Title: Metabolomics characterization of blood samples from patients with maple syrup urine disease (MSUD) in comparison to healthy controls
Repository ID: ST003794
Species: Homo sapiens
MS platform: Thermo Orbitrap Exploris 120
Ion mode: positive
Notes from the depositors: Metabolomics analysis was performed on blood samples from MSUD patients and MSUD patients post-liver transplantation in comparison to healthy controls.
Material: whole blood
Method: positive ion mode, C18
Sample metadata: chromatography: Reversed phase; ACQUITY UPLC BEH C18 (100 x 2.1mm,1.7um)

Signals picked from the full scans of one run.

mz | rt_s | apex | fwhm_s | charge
243.0196 | 344 | 1.3e6 | 14 | -
255.9872 | 344 | 1.2e6 | 27 | -
223.0921 | 344 | 8.6e5 | 31 | -
256.9834 | 344 | 2.7e6 | 50 | -
151.0423 | 344 | 1.1e6 | 8 | -
84.0878 | 344 | 8.4e5 | 14 | -
635.3836 | 344 | 2.2e6 | 7 | -
626.3786 | 344 | 2.0e6 | 2 | -
218.1206 | 344 | 1.4e6 | 1 | -
167.9935 | 345 | 1.6e6 | 13 | -
584.3544 | 345 | 7.9e5 | 3 | -
221.1380 | 345 | 2.9e6 | 4 | -
177.1120 | 345 | 2.6e6 | 5 | -
265.1640 | 345 | 2.2e6 | 5 | -
353.2161 | 345 | 1.3e6 | 4 | -
309.1900 | 345 | 1.3e6 | 3 | -
582.3524 | 345 | 1.2e6 | 2 | -
459.2785 | 345 | 1.2e6 | 4 | -
415.2530 | 345 | 1.1e6 | 3 | -
199.1250 | 345 | 9.4e5 | 3 | -
89.0601 | 345 | 8.0e5 | 13 | -
243.1511 | 346 | 1.7e6 | 4 | -
133.0859 | 346 | 1.7e6 | 4 | -
547.3312 | 346 | 1.4e6 | 6 | -
599.3635 | 346 | 1.1e6 | 5 | -
503.3048 | 346 | 1.4e6 | 6 | -
604.3674 | 346 | 1.1e6 | 8 | -
573.3472 | 346 | 1.0e6 | 5 | -
397.2423 | 346 | 9.0e5 | 3 | -
560.3395 | 346 | 8.9e5 | 3 | -
345.2375 | 347 | 2.7e6 | 3 | -
605.3723 | 347 | 1.0e6 | 3 | -
648.3900 | 347 | 8.6e5 | 6 | -
679.4106 | 348 | 1.3e6 | 6 | -
603.3632 | 348 | 9.5e5 | 3 | -
670.4041 | 348 | 8.4e5 | 4 | -
294.0494 | 348 | 8.2e5 | 7 | -
331.2042 | 349 | 1.1e7 | 3 | 1
617.3717 | 349 | 8.7e5 | 6 | -
239.1487 | 349 | 2.4e6 | 5 | -
